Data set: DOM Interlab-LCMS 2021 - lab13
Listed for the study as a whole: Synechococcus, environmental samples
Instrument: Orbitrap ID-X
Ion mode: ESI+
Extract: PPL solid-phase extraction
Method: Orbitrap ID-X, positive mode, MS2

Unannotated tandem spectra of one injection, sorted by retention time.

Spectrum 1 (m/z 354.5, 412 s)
m/z | Intensität
:--- | :---
80.1 | 124
88.1 | 263
95.2 | 202
140.2 | 66
161.3 | 67
166.3 | 86
175.3 | 88
202.3 | 146
203.3 | 73
205.3 | 73
234.4 | 126
262.4 | 165
294.5 | 623
295.5 | 86
322.5 | 68
354.5 | 999

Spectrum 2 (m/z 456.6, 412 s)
m/z | Intensität
:--- | :---
343.5 | 315
357.5 | 204
361.5 | 470
375.5 | 447
379.5 | 336
389.5 | 413
393.5 | 349
403.5 | 411
403.6 | 373
407.5 | 494
421.6 | 999
421.6 | 516
422.6 | 220
439.6 | 716
439.6 | 280
456.6 | 345
456.7 | 122

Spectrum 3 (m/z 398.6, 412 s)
m/z | Intensität
:--- | :---
275.4 | 273
285.4 | 313
289.4 | 275
303.4 | 509
317.5 | 403
321.5 | 364
331.4 | 358
335.5 | 418
345.5 | 390
349.5 | 496
363.5 | 999
363.5 | 286
381.5 | 952
398.5 | 253
398.6 | 310
398.6 | 270
398.7 | 187

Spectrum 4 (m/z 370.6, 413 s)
m/z | Intensität
:--- | :---
275.4 | 386
275.4 | 511
289.4 | 535
293.4 | 400
293.4 | 407
307.4 | 486
307.5 | 422
317.5 | 611
321.4 | 379
335.4 | 514
335.5 | 999
353.5 | 694
353.5 | 982
370.5 | 457
370.6 | 445
370.6 | 638

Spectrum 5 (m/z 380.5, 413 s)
m/z | Intensität
:--- | :---
215.3 | 274
257.4 | 289
285.4 | 340
299.4 | 314
303.4 | 331
317.5 | 388
331.4 | 297
345.5 | 516
345.5 | 399
348.5 | 570
363.5 | 999
363.5 | 363
380.5 | 357
380.5 | 765
380.6 | 395
380.6 | 580
380.7 | 284

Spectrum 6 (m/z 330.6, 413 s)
m/z | Intensität
:--- | :---
109.2 | 108
119.2 | 65
159.3 | 71
169.3 | 192
175.2 | 77
189.3 | 67
193.3 | 67
217.3 | 66
235.3 | 105
253.4 | 78
267.4 | 101
281.4 | 91
295.4 | 139
313.4 | 84
330.5 | 320
330.6 | 999

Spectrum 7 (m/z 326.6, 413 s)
m/z | Intensität
:--- | :---
59.1 | 999
117.2 | 232
120.2 | 126
175.3 | 70
180.3 | 72
189.2 | 32
189.3 | 84
203.3 | 79
231.3 | 92
249.4 | 95
263.4 | 94
277.4 | 78
291.4 | 100
309.4 | 153
309.5 | 207
326.5 | 80
326.5 | 83

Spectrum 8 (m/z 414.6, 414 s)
m/z | Intensität
:--- | :---
127.2 | 120
273.4 | 277
301.4 | 329
305.4 | 240
319.4 | 468
333.5 | 392
337.5 | 373
347.5 | 489
351.5 | 469
361.5 | 370
361.5 | 290
365.5 | 518
379.5 | 999
379.6 | 436
397.5 | 702
397.6 | 247
414.6 | 281
414.7 | 233
414.7 | 185

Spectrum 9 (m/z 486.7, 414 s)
m/z | Intensität
:--- | :---
345.5 | 316
373.5 | 379
391.5 | 476
401.5 | 304
405.6 | 451
419.5 | 155
419.5 | 686
419.6 | 320
423.6 | 409
433.6 | 489
433.6 | 527
437.6 | 532
451.6 | 281
451.6 | 999
451.6 | 766
452.6 | 357
469.6 | 564
469.7 | 282
486.7 | 189
486.7 | 169

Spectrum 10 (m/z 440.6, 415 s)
m/z | Intensität
:--- | :---
327.4 | 242
331.4 | 213
345.5 | 395
359.5 | 369
363.5 | 238
373.5 | 349
377.5 | 367
387.5 | 378
391.5 | 414
405.5 | 263
405.6 | 999
405.6 | 313
423.5 | 215
423.6 | 806
423.6 | 202
440.6 | 469
440.7 | 152

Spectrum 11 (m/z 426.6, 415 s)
m/z | Intensität
:--- | :---
127.2 | 222
199.2 | 494
217.3 | 327
285.4 | 268
289.4 | 241
303.4 | 273
331.4 | 425
343.3 | 320
345.5 | 407
349.5 | 338
359.5 | 335
361.3 | 137
363.5 | 452
373.5 | 316
373.5 | 309
377.5 | 503
391.5 | 999
391.6 | 612
409.6 | 945
409.6 | 425
426.6 | 620
426.7 | 147

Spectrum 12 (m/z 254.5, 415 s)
m/z | Intensität
:--- | :---
55.1 | 69
69.1 | 79
69.1 | 999
101.2 | 887
118.2 | 619
124.2 | 139
135.2 | 194
149.2 | 171
163.2 | 191
177.2 | 55
177.3 | 234
186.3 | 479
191.3 | 143
195.3 | 280
198.3 | 343
237.3 | 152
254.4 | 193
254.4 | 252
254.5 | 877

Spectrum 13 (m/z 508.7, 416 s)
m/z | Intensität
:--- | :---
83.1 | 219
399.5 | 276
413.6 | 291
427.6 | 517
431.6 | 302
441.6 | 266
445.6 | 267
455.6 | 514
459.6 | 383
473.7 | 890
474.7 | 417
476.6 | 218
477.7 | 403
490.7 | 286
491.7 | 999
492.7 | 421
508.8 | 770

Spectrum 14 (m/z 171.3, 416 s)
m/z | Intensität
:--- | :---
55.1 | 320
56.1 | 40
72.1 | 875
83.2 | 254
84.2 | 35
89.2 | 626
98.2 | 44
108.2 | 45
126.2 | 38
171.3 | 46
171.3 | 999

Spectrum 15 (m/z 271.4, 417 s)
m/z | Intensität
:--- | :---
73.1 | 147
83.1 | 34
109.2 | 33
115.2 | 242
139.2 | 62
151.2 | 57
157.2 | 999
165.3 | 31
179.2 | 55
193.3 | 52
211.3 | 37
239.3 | 51

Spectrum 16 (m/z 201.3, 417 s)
m/z | Intensität
:--- | :---
55.1 | 124
81.2 | 263
95.2 | 428
97.2 | 130
105.2 | 124
107.2 | 125
109.2 | 113
123.2 | 999
125.2 | 152
141.2 | 140
151.2 | 337
155.3 | 120
169.3 | 108
170.3 | 284
183.3 | 350
201.3 | 121

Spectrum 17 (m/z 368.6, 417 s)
m/z | Intensität
:--- | :---
94.2 | 77
95.2 | 190
102.2 | 171
180.3 | 78
245.4 | 77
273.4 | 109
291.4 | 120
305.4 | 100
308.5 | 999
309.5 | 127
319.4 | 81
333.5 | 160
333.5 | 83
351.5 | 208
368.5 | 106
368.6 | 922

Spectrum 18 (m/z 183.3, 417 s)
m/z | Intensität
:--- | :---
55.1 | 80
67.1 | 96
79.1 | 45
81.2 | 83
83.2 | 59
95.2 | 208
97.2 | 42
99.1 | 50
105.2 | 139
109.2 | 165
114.1 | 107
123.2 | 31
123.2 | 999
133.2 | 52
142.3 | 263
151.2 | 167
165.3 | 87
183.2 | 56
183.3 | 287

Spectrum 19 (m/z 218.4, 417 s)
m/z | Intensität
:--- | :---
81.2 | 125
95.2 | 291
105.2 | 124
109.2 | 66
115.1 | 97
123.2 | 912
141.2 | 126
146.8 | 46
151.2 | 568
155.3 | 263
169.3 | 193
177.1 | 125
177.2 | 35
183.3 | 999
201.3 | 223
218.3 | 66
218.3 | 143
218.4 | 76
218.4 | 217
218.4 | 254

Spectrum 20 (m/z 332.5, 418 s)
m/z | Intensität
:--- | :---
101.2 | 334
109.2 | 346
111.2 | 369
121.2 | 228
127.2 | 57
167.3 | 559
169.3 | 999
191.3 | 349
209.3 | 331
219.3 | 263
227.4 | 257
237.3 | 382
255.4 | 452
269.4 | 252
315.5 | 319
332.4 | 76
332.6 | 934
332.6 | 321

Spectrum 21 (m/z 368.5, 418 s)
m/z | Intensität
:--- | :---
95.2 | 181
102.2 | 189
245.4 | 145
273.4 | 159
287.4 | 135
291.4 | 204
305.4 | 189
308.5 | 998
309.5 | 105
315.4 | 120
319.4 | 156
327.4 | 70
333.5 | 292
333.5 | 134
351.5 | 298
368.5 | 222
368.6 | 999

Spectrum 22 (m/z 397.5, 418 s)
m/z | Intensität
:--- | :---
259.4 | 95
273.4 | 92
303.4 | 133
317.5 | 155
319.4 | 110
331.4 | 102
335.5 | 220
345.5 | 136
349.5 | 119
363.5 | 367
363.5 | 100
379.5 | 106
379.6 | 305
380.6 | 101
381.5 | 306
397.5 | 95
397.7 | 999

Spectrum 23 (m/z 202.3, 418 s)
m/z | Intensität
:--- | :---
55.1 | 42
55.1 | 382
67.1 | 87
69.1 | 44
69.1 | 45
79.1 | 117
81.2 | 72
83.2 | 260
93.2 | 68
97.2 | 509
107.2 | 330
124.2 | 120
125.2 | 506
135.2 | 200
142.3 | 142
152.3 | 66
153.2 | 171
170.3 | 999

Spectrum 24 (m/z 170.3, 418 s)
m/z | Intensität
:--- | :---
55.1 | 135
55.1 | 999
57.1 | 219
67.1 | 207
69.1 | 60
79.1 | 409
81.2 | 154
83.2 | 530
93.2 | 132
97.2 | 593
107.2 | 532
124.2 | 320
125.2 | 492
135.2 | 212
142.3 | 227
152.3 | 198
153.2 | 124
170.3 | 371

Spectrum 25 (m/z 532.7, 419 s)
m/z | Intensität
:--- | :---
89.1 | 72
111.2 | 43
117.2 | 999
118.2 | 50
127.2 | 41
161.2 | 93
359.5 | 46
426.7 | 54
427.7 | 33
433.6 | 44
437.6 | 68
447.6 | 71
447.6 | 59
451.6 | 48
465.6 | 87
465.6 | 71
469.6 | 46
479.6 | 57
479.7 | 83
483.6 | 69
483.7 | 48
497.7 | 73
497.7 | 98
498.7 | 68
498.7 | 49
501.7 | 47
514.7 | 36
515.7 | 48
532.7 | 37
532.7 | 55
532.8 | 110
532.8 | 387

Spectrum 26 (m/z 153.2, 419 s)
m/z | Intensität
:--- | :---
55.1 | 123
55.1 | 262
67.1 | 117
79.1 | 614
81.2 | 252
85.1 | 24
89.1 | 37
91.1 | 119
93.2 | 222
95.1 | 144
97.2 | 84
107.2 | 567
111.2 | 177
124.2 | 79
125.2 | 112
125.2 | 584
135.2 | 259
153.2 | 79
153.2 | 999

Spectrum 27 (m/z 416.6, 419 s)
m/z | Intensität
:--- | :---
81.2 | 74
111.2 | 117
135.2 | 34
137.2 | 216
155.2 | 469
167.2 | 168
177.2 | 43
195.3 | 276
213.3 | 152
227.3 | 202
245.3 | 999
246.3 | 95
303.4 | 74
349.5 | 98
363.5 | 87
367.5 | 87
381.5 | 163
399.6 | 174
416.7 | 99
416.7 | 48
416.7 | 51

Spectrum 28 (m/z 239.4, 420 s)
m/z | Intensität
:--- | :---
55.1 | 342
69.1 | 92
85.1 | 205
101.1 | 334
105.2 | 353
109.2 | 490
111.2 | 672
119.2 | 334
121.2 | 714
123.2 | 385
133.2 | 500
137.2 | 541
161.3 | 359
175.3 | 933
179.2 | 380
179.3 | 777
193.3 | 999
203.3 | 776
221.3 | 835
239.4 | 589

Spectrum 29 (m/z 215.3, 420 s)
m/z | Intensität
:--- | :---
79.1 | 393
91.1 | 136
95.2 | 146
99.1 | 426
105.2 | 225
107.2 | 172
109.2 | 306
119.2 | 287
123.2 | 146
133.2 | 954
137.2 | 591
151.3 | 999
165.3 | 636
179.3 | 666
197.3 | 156
215.3 | 204

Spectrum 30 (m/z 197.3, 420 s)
m/z | Intensität
:--- | :---
55.1 | 81
67.1 | 127
79.1 | 214
81.1 | 46
81.2 | 175
85.1 | 104
91.1 | 160
93.2 | 165
95.2 | 195
105.2 | 181
119.2 | 236
121.2 | 999
123.2 | 532
133.2 | 304
137.2 | 712
151.3 | 232
165.3 | 702
179.3 | 270
197.3 | 129

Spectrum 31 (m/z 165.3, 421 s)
m/z | Intensität
:--- | :---
55.1 | 161
67.1 | 93
79.1 | 131
81.1 | 65
81.2 | 71
85.1 | 52
91.1 | 187
93.2 | 194
95.1 | 203
95.2 | 81
103.2 | 36
105.2 | 89
109.2 | 39
119.2 | 176
121.2 | 999
123.2 | 310
137.2 | 369
147.2 | 72
165.3 | 447

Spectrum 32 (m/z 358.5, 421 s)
m/z | Intensität
:--- | :---
86.2 | 364
102.2 | 339
185.3 | 384
231.3 | 115
235.3 | 225
263.4 | 270
263.4 | 281
281.4 | 252
291.4 | 347
305.4 | 289
309.4 | 300
323.4 | 337
323.5 | 547
341.5 | 244
341.5 | 254
358.6 | 999
358.6 | 758

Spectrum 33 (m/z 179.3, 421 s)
m/z | Intensität
:--- | :---
69.1 | 30
79.1 | 67
81.2 | 114
91.1 | 298
93.2 | 95
95.1 | 70
105.2 | 463
107.2 | 63
109.2 | 72
115.1 | 39
119.2 | 135
123.2 | 84
133.2 | 999
137.2 | 109
151.3 | 430
161.3 | 235
173.5 | 185
179.3 | 571

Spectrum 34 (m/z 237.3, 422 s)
m/z | Intensität
:--- | :---
55.1 | 81
107.2 | 196
109.1 | 621
121.2 | 207
131.2 | 275
135.2 | 390
145.2 | 192
146.9 | 69
149.2 | 217
149.2 | 288
159.2 | 199
163.2 | 224
173.1 | 71
175.3 | 462
177.2 | 154
177.3 | 469
191.3 | 999
205.3 | 77
205.3 | 207
219.3 | 425
237.3 | 615
237.4 | 792

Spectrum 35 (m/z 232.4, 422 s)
m/z | Intensität
:--- | :---
95.1 | 98
99.1 | 262
105.2 | 196
106.1 | 374
119.2 | 236
133.2 | 334
137.2 | 420
150.1 | 164
151.3 | 491
165.3 | 711
168.1 | 104
179.3 | 472
183.3 | 235
190.2 | 126
191.2 | 91
191.3 | 210
197.3 | 234
215.3 | 496
232.3 | 308
232.3 | 329
232.4 | 267
232.4 | 335
232.4 | 999

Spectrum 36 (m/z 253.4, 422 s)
m/z | Intensität
:--- | :---
121.2 | 19
133.2 | 73
134.2 | 36
145.2 | 17
147.2 | 48
147.2 | 15
151.2 | 16
161.2 | 443
162.2 | 16
189.3 | 77
189.3 | 21
193.3 | 32
193.3 | 186
194.3 | 181
221.3 | 208
253.4 | 999

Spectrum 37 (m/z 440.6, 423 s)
m/z | Intensität
:--- | :---
315.4 | 264
329.5 | 332
347.5 | 321
347.5 | 401
361.5 | 324
375.5 | 327
375.5 | 376
379.5 | 305
379.6 | 274
389.5 | 576
393.5 | 310
393.5 | 392
407.5 | 635
407.6 | 999
425.6 | 485
425.6 | 568

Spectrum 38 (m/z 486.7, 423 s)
m/z | Intensität
:--- | :---
345.5 | 289
359.5 | 281
373.5 | 416
391.5 | 550
405.6 | 341
409.6 | 283
419.5 | 581
419.6 | 395
423.6 | 391
433.6 | 530
433.6 | 543
437.6 | 575
451.6 | 999
451.6 | 752
452.6 | 350
469.6 | 588
469.7 | 309
486.7 | 173
486.7 | 225
486.8 | 188

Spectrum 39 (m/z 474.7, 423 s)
m/z | Intensität
:--- | :---
173.5 | 999
303.4 | 415
331.4 | 419
349.5 | 355
363.5 | 360
363.5 | 395
381.5 | 403
391.5 | 622
409.5 | 397
409.6 | 774
423.5 | 409
423.6 | 736
427.6 | 446
441.6 | 649
445.6 | 522
459.6 | 373
459.7 | 259

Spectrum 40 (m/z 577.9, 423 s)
m/z | Intensität
:--- | :---
73.1 | 150
80.1 | 104
87.1 | 142
89.1 | 999
102.2 | 67
111.2 | 74
117.2 | 222
124.2 | 74
133.2 | 621
155.2 | 51
163.2 | 49
167.2 | 58
173.5 | 336
177.3 | 299
199.3 | 110
205.3 | 53
221.4 | 254
221.9 | 49
269.3 | 36
273.0 | 41
290.0 | 44
445.0 | 43
478.8 | 51
527.7 | 46
542.7 | 69
543.7 | 69
543.8 | 57
545.7 | 41
560.7 | 79
561.8 | 45
570.4 | 50
577.8 | 123
577.8 | 58
577.9 | 80
